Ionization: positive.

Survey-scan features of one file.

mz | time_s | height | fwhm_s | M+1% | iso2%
108.964 | 1077 | 1.0e1 | 4 | - | -
525.708 | 1077 | 1.6e1 | 5 | - | -
306.904 | 1077 | 1.3e1 | 3 | - | -
303.355 | 1077 | 1.1e1 | 4 | - | -
263.875 | 1078 | 4.0e1 | 3 | - | -
257.890 | 1078 | 1.5e1 | 5 | - | -
103.961 | 1078 | 1.4e1 | 6 | - | -
332.893 | 1078 | 1.0e1 | 6 | - | -
145.932 | 1078 | 2.3e1 | 16 | - | -
113.022 | 1078 | 1.0e1 | 6 | - | -
420.792 | 1079 | 1.8e1 | 3 | - | -
481.732 | 1079 | 1.6e1 | 6 | - | -
436.771 | 1079 | 6.1e0 | 5 | - | -
112.961 | 1079 | 3.5e1 | 15 | - | -
512.829 | 1079 | 2.4e1 | 6 | - | -
262.866 | 1079 | 2.3e1 | 3 | - | -
102.098 | 1079 | 1.5e1 | 6 | - | -
451.791 | 1079 | 1.4e1 | 4 | - | -
100.013 | 1079 | 7.1e0 | 5 | - | -
494.822 | 1080 | 2.6e1 | 3 | - | -
202.016 | 1080 | 1.8e1 | 10 | - | -
595.656 | 1080 | 1.3e1 | 4 | - | -
598.630 | 1080 | 9.1e0 | 3 | - | -
184.994 | 1080 | 3.6e1 | 7 | - | -
183.995 | 1080 | 3.5e1 | 8 | - | -
244.874 | 1080 | 2.5e1 | 6 | - | -
597.647 | 1080 | 2.3e1 | 12 | - | -
178.993 | 1080 | 1.2e1 | 4 | - | -
422.807 | 1080 | 1.2e1 | 5 | - | -
479.738 | 1081 | 7.1e0 | 4 | - | -
218.874 | 1081 | 1.7e1 | 4 | - | -
172.963 | 1081 | 1.3e1 | 7 | - | -
328.892 | 1081 | 8.1e0 | 6 | - | -
184.988 | 1082 | 3.4e1 | 7 | - | -
509.729 | 1082 | 3.1e1 | 4 | - | -
117.936 | 1082 | 1.7e1 | 7 | - | -
185.988 | 1082 | 4.5e1 | 4 | - | -
131.935 | 1082 | 1.4e1 | 4 | - | -
435.717 | 1083 | 1.1e1 | 4 | - | -
644.630 | 1083 | 8.1e0 | 7 | - | -
371.802 | 1083 | 7.1e0 | 4 | - | -
422.788 | 1083 | 5.3e0 | 5 | - | -
193.927 | 1083 | 3.0e1 | 3 | - | -
117.967 | 1083 | 2.1e1 | 7 | - | -
136.465 | 1083 | 9.1e0 | 5 | - | -
305.903 | 1084 | 2.9e1 | 5 | - | -
481.738 | 1084 | 1.5e1 | 5 | - | -
100.966 | 1084 | 9.1e0 | 4 | - | -
185.925 | 1084 | 1.5e1 | 9 | - | -
110.521 | 1085 | 2.9e1 | 5 | - | -
256.893 | 1085 | 2.8e1 | 3 | - | -
289.896 | 1085 | 1.3e1 | 3 | - | -
131.978 | 1085 | 2.3e1 | 16 | - | -
176.975 | 1085 | 1.1e1 | 6 | - | -
101.964 | 1085 | 6.1e0 | 4 | - | -
532.681 | 1085 | 5.1e0 | 5 | - | -
288.898 | 1086 | 2.1e1 | 4 | - | -
456.761 | 1086 | 6.1e0 | 4 | - | -
275.899 | 1086 | 4.5e1 | 6 | - | -
138.998 | 1087 | 1.1e1 | 3 | - | -
165.991 | 1087 | 7.1e0 | 4 | - | -
318.802 | 1087 | 3.5e1 | 5 | - | -
110.524 | 1087 | 1.8e1 | 6 | - | -
295.878 | 1087 | 1.7e1 | 5 | - | -
218.874 | 1087 | 1.7e1 | 10 | - | -
239.892 | 1087 | 8.5e0 | 5 | - | -
146.982 | 1088 | 1.3e1 | 3 | - | -
305.902 | 1088 | 3.0e1 | 5 | - | -
361.810 | 1088 | 1.4e1 | 3 | - | -
100.013 | 1088 | 1.0e1 | 5 | - | -
147.969 | 1089 | 2.6e1 | 6 | - | -
140.963 | 1089 | 2.4e1 | 11 | - | -
217.868 | 1089 | 2.0e1 | 7 | - | -
512.829 | 1089 | 1.3e1 | 4 | - | -
185.986 | 1090 | 4.4e1 | 11 | - | -
263.874 | 1090 | 3.6e1 | 13 | - | -
129.963 | 1090 | 1.0e1 | 8 | - | -
127.461 | 1090 | 6.1e0 | 5 | - | -
104.963 | 1090 | 5.1e0 | 3 | - | -
304.890 | 1090 | 2.4e1 | 4 | - | -
156.972 | 1090 | 1.7e1 | 4 | - | -
102.097 | 1090 | 1.5e1 | 5 | - | -
108.968 | 1090 | 1.2e1 | 4 | - | -
369.749 | 1091 | 7.3e0 | 4 | - | -
421.820 | 1091 | 6.1e0 | 6 | - | -
291.867 | 1091 | 1.5e1 | 9 | - | -
105.964 | 1091 | 1.1e1 | 9 | - | -
165.982 | 1091 | 6.7e0 | 3 | - | -
276.905 | 1092 | 2.4e1 | 8 | - | -
293.861 | 1092 | 2.4e1 | 2 | - | -
117.965 | 1092 | 1.9e1 | 7 | - | -
270.895 | 1092 | 8.1e0 | 2 | - | -
151.946 | 1092 | 7.1e0 | 4 | - | -
111.526 | 1092 | 6.1e0 | 4 | - | -
185.916 | 1093 | 6.1e0 | 6 | - | -
112.518 | 1093 | 5.1e0 | 4 | - | -
217.875 | 1093 | 1.0e1 | 3 | - | -
218.877 | 1094 | 1.1e1 | 6 | - | -
181.005 | 1094 | 6.1e0 | 3 | - | -
153.006 | 1095 | 7.4e0 | 5 | - | -
147.977 | 1095 | 7.3e0 | 5 | - | -
193.928 | 1095 | 3.1e1 | 12 | - | -
153.952 | 1095 | 1.1e1 | 7 | - | -
361.796 | 1095 | 1.0e1 | 7 | - | -
110.023 | 1096 | 3.2e1 | 6 | - | -
264.879 | 1096 | 1.1e1 | 4 | - | -
137.965 | 1096 | 8.1e0 | 4 | - | -
334.880 | 1096 | 1.0e1 | 5 | - | -
455.767 | 1096 | 9.0e0 | 6 | - | -
144.949 | 1097 | 8.3e0 | 5 | - | -
151.952 | 1097 | 1.1e1 | 4 | - | -
114.969 | 1098 | 4.1e1 | 8 | - | -
235.873 | 1098 | 9.2e0 | 4 | - | -
642.648 | 1098 | 5.1e0 | 3 | - | -
147.973 | 1098 | 1.0e1 | 4 | - | -
101.971 | 1098 | 6.5e0 | 11 | - | -
260.878 | 1099 | 1.0e1 | 5 | - | -
146.980 | 1099 | 8.1e0 | 5 | - | -
157.985 | 1099 | 5.1e0 | 7 | - | -
135.950 | 1100 | 1.3e1 | 3 | - | -
244.869 | 1100 | 1.1e1 | 6 | - | -
107.074 | 1100 | 7.1e0 | 2 | - | -
133.925 | 1100 | 5.1e0 | 4 | - | -
303.892 | 1100 | 1.8e1 | 6 | - | -
336.861 | 1100 | 1.0e1 | 5 | - | -
265.871 | 1100 | 6.1e0 | 4 | - | -
379.764 | 1100 | 5.1e0 | 4 | - | -
107.961 | 1101 | 5.1e0 | 3 | - | -
263.878 | 1101 | 2.5e1 | 4 | - | -
138.975 | 1101 | 7.1e0 | 3 | - | -
126.972 | 1102 | 1.2e1 | 6 | - | -
186.962 | 1103 | 3.8e1 | 14 | - | -
304.898 | 1103 | 1.5e1 | 6 | - | -
159.974 | 1103 | 4.0e1 | 8 | - | -
235.880 | 1103 | 1.0e1 | 4 | - | -
412.770 | 1104 | 6.1e0 | 6 | - | -
112.963 | 1104 | 1.3e1 | 4 | - | -
100.938 | 1104 | 1.2e1 | 10 | - | -
111.972 | 1105 | 2.8e1 | 10 | - | -
107.073 | 1105 | 7.1e0 | 4 | - | -
117.939 | 1105 | 3.0e1 | 8 | - | -
145.939 | 1105 | 2.9e1 | 5 | - | -
101.969 | 1106 | 9.1e0 | 7 | - | -
270.913 | 1107 | 6.1e0 | 5 | - | -
185.990 | 1107 | 2.5e1 | 8 | - | -
275.899 | 1107 | 1.1e1 | 2 | - | -
118.946 | 1108 | 4.1e1 | 10 | - | -
102.096 | 1108 | 1.6e1 | 12 | - | -
110.020 | 1108 | 6.1e0 | 8 | - | -
263.868 | 1108 | 1.9e1 | 4 | 31 | -
135.950 | 1109 | 1.9e1 | 3 | - | -
103.967 | 1109 | 5.1e0 | 4 | - | -
146.940 | 1109 | 1.5e1 | 7 | - | -
107.953 | 1110 | 1.6e1 | 3 | - | -
144.956 | 1110 | 8.2e0 | 6 | - | -
102.092 | 1110 | 1.5e1 | 5 | - | -
297.099 | 1110 | 5.1e0 | 4 | - | -
135.952 | 1111 | 2.0e1 | 6 | - | -
201.011 | 1111 | 1.9e1 | 5 | - | -
256.900 | 1111 | 9.5e0 | 8 | - | -
183.984 | 1111 | 7.1e0 | 5 | - | -
156.013 | 1112 | 1.3e1 | 7 | - | -
101.965 | 1112 | 8.8e0 | 8 | - | -
131.976 | 1112 | 8.1e0 | 3 | - | -
136.957 | 1112 | 6.1e0 | 4 | - | -
146.946 | 1112 | 2.0e1 | 3 | - | -
363.796 | 1112 | 1.3e1 | 8 | - | -
126.974 | 1112 | 7.1e0 | 8 | - | -
135.947 | 1113 | 2.8e1 | 2 | - | -
263.868 | 1113 | 2.2e1 | 4 | - | -
100.507 | 1113 | 7.1e0 | 3 | - | -
112.970 | 1113 | 5.1e0 | 4 | - | -
409.804 | 1113 | 6.1e0 | 5 | - | -
108.966 | 1114 | 5.1e0 | 3 | - | -
115.975 | 1115 | 1.6e1 | 6 | - | -
152.961 | 1115 | 6.1e0 | 4 | - | -
159.973 | 1115 | 2.5e1 | 3 | - | -
305.902 | 1115 | 7.1e0 | 3 | - | -
195.912 | 1116 | 1.1e1 | 5 | - | -
101.971 | 1116 | 6.1e0 | 4 | - | -
262.866 | 1117 | 1.6e1 | 4 | - | -
125.969 | 1117 | 7.1e0 | 5 | - | -
145.933 | 1118 | 2.6e1 | 9 | - | -
155.010 | 1119 | 3.0e1 | 3 | - | -
107.953 | 1119 | 1.3e1 | 7 | - | -
115.971 | 1119 | 1.1e1 | 8 | - | -
258.894 | 1120 | 3.9e1 | 6 | - | -
135.951 | 1120 | 3.9e1 | 9 | - | -
139.970 | 1120 | 4.2e1 | 8 | - | -
100.933 | 1120 | 1.1e1 | 5 | - | -
116.953 | 1120 | 8.1e0 | 9 | - | -
142.965 | 1121 | 4.0e1 | 4 | - | -
117.937 | 1121 | 3.4e1 | 7 | - | -
304.891 | 1121 | 7.7e0 | 4 | - | -
137.964 | 1122 | 5.1e0 | 5 | - | -
100.936 | 1122 | 1.8e1 | 16 | - | -
114.971 | 1122 | 1.5e1 | 8 | - | -
185.989 | 1123 | 1.8e1 | 7 | - | -
235.875 | 1123 | 1.0e1 | 11 | - | -
128.955 | 1123 | 4.3e1 | 11 | - | -
155.006 | 1123 | 2.8e1 | 13 | - | -
149.956 | 1123 | 8.1e0 | 6 | - | -
174.038 | 1123 | 7.1e0 | 6 | - | -
143.964 | 1124 | 4.5e1 | 22 | - | -
135.948 | 1125 | 4.1e1 | 6 | 10 | -
146.943 | 1125 | 2.2e1 | 17 | - | -
142.963 | 1126 | 3.5e1 | 7 | - | -
159.970 | 1127 | 2.2e1 | 5 | - | -
117.941 | 1127 | 3.6e1 | 20 | - | -
130.974 | 1129 | 3.0e1 | 4 | - | -
144.959 | 1129 | 7.1e0 | 4 | - | -
140.994 | 1129 | 1.1e1 | 7 | - | -
317.939 | 1129 | 5.1e0 | 3 | - | -
160.991 | 1130 | 1.7e1 | 5 | - | -
154.968 | 1130 | 1.1e1 | 6 | - | -
304.897 | 1131 | 5.1e0 | 6 | - | -
133.959 | 1131 | 7.1e0 | 5 | - | -
262.869 | 1132 | 1.2e1 | 4 | - | -
159.975 | 1132 | 2.3e1 | 5 | - | -
408.799 | 1132 | 1.6e1 | 4 | - | -
107.952 | 1132 | 1.5e1 | 10 | - | -
111.976 | 1132 | 9.7e0 | 5 | - | -
471.799 | 1132 | 6.1e0 | 4 | - | -
220.042 | 1133 | 8.3e0 | 6 | - | -
138.975 | 1133 | 5.1e0 | 3 | - | -
139.967 | 1133 | 3.4e1 | 12 | - | -
142.967 | 1133 | 3.1e1 | 10 | - | -
258.888 | 1133 | 2.7e1 | 5 | - | -
160.997 | 1134 | 1.9e1 | 4 | - | -
184.989 | 1135 | 1.2e1 | 8 | - | -
178.000 | 1135 | 6.1e0 | 4 | - | -
115.944 | 1135 | 5.1e0 | 7 | - | -
163.944 | 1136 | 1.6e1 | 3 | - | -
155.005 | 1137 | 2.3e1 | 7 | - | -
241.888 | 1137 | 1.7e1 | 7 | - | -
107.957 | 1137 | 1.6e1 | 8 | - | -
130.967 | 1138 | 2.3e1 | 8 | - | -
145.962 | 1138 | 2.3e1 | 4 | - | -
111.970 | 1138 | 1.0e1 | 5 | - | -
102.094 | 1139 | 2.0e1 | 10 | - | -
135.948 | 1140 | 3.9e1 | 10 | - | -
177.996 | 1141 | 7.1e0 | 7 | - | -
146.946 | 1142 | 2.1e1 | 5 | - | -
163.943 | 1142 | 1.8e1 | 7 | - | -
103.966 | 1144 | 6.2e0 | 5 | - | -
149.961 | 1144 | 6.1e0 | 5 | - | -
101.976 | 1144 | 6.1e0 | 4 | - | -
155.007 | 1145 | 2.8e1 | 2 | - | -
145.967 | 1145 | 1.5e1 | 6 | - | -
100.934 | 1146 | 1.4e1 | 7 | - | -
128.035 | 1146 | 7.1e0 | 4 | - | -
107.955 | 1147 | 1.8e1 | 8 | - | -
179.068 | 1147 | 6.1e0 | 5 | - | -
145.933 | 1147 | 3.2e1 | 5 | - | -
114.971 | 1147 | 1.4e1 | 5 | - | -
102.096 | 1148 | 2.1e1 | 12 | - | -
130.973 | 1151 | 2.3e1 | 12 | - | -
116.953 | 1151 | 6.1e0 | 6 | - | -
174.034 | 1151 | 6.1e0 | 4 | - | -
117.938 | 1151 | 3.9e1 | 8 | - | -
144.965 | 1151 | 1.0e1 | 4 | - | -
159.971 | 1152 | 1.5e1 | 7 | - | -
185.986 | 1152 | 1.3e1 | 4 | - | -
160.991 | 1153 | 1.7e1 | 7 | - | -
145.934 | 1153 | 3.3e1 | 8 | - | -
262.873 | 1153 | 1.2e1 | 4 | - | -
136.960 | 1153 | 5.1e0 | 6 | - | -
241.896 | 1154 | 1.6e1 | 7 | - | -
201.016 | 1154 | 1.2e1 | 5 | - | -
156.014 | 1155 | 7.1e0 | 4 | - | -
139.031 | 1155 | 5.1e0 | 7 | - | -
102.951 | 1156 | 5.1e0 | 4 | - | -
128.957 | 1157 | 2.6e1 | 4 | - | -
102.092 | 1157 | 1.7e1 | 7 | - | -
155.010 | 1157 | 2.7e1 | 4 | - | -
142.967 | 1157 | 2.4e1 | 8 | - | -
182.975 | 1157 | 1.4e1 | 6 | - | -
144.964 | 1158 | 6.1e0 | 5 | - | -
145.965 | 1158 | 1.4e1 | 3 | - | -
154.964 | 1158 | 8.8e0 | 4 | - | -
146.945 | 1159 | 2.8e1 | 13 | 11 | -
107.074 | 1160 | 6.5e0 | 3 | - | -
100.934 | 1160 | 1.1e1 | 6 | - | -
144.957 | 1160 | 1.0e1 | 5 | - | -
160.994 | 1161 | 2.0e1 | 9 | - | -
130.969 | 1161 | 2.0e1 | 4 | - | -
201.013 | 1161 | 1.2e1 | 5 | - | -
453.798 | 1162 | 7.1e0 | 6 | - | -
163.942 | 1164 | 1.3e1 | 4 | - | -
144.961 | 1164 | 9.1e0 | 5 | - | -
146.948 | 1165 | 1.3e1 | 6 | - | -
128.958 | 1165 | 3.0e1 | 4 | - | -
174.034 | 1165 | 7.1e0 | 3 | - | -
159.974 | 1166 | 1.1e1 | 5 | - | -
185.989 | 1168 | 1.4e1 | 4 | - | -
